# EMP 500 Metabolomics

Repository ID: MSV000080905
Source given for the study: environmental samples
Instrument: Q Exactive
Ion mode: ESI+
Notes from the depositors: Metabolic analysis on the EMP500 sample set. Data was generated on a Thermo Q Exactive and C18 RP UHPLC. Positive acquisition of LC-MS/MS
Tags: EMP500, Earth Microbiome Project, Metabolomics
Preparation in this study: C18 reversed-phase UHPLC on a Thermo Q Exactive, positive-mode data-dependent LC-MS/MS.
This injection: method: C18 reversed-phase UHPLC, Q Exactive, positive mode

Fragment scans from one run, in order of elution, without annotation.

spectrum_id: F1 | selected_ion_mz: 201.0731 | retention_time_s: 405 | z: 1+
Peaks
128.143, 183;
132.970, 101;
178.962, 49;
201.073, 999
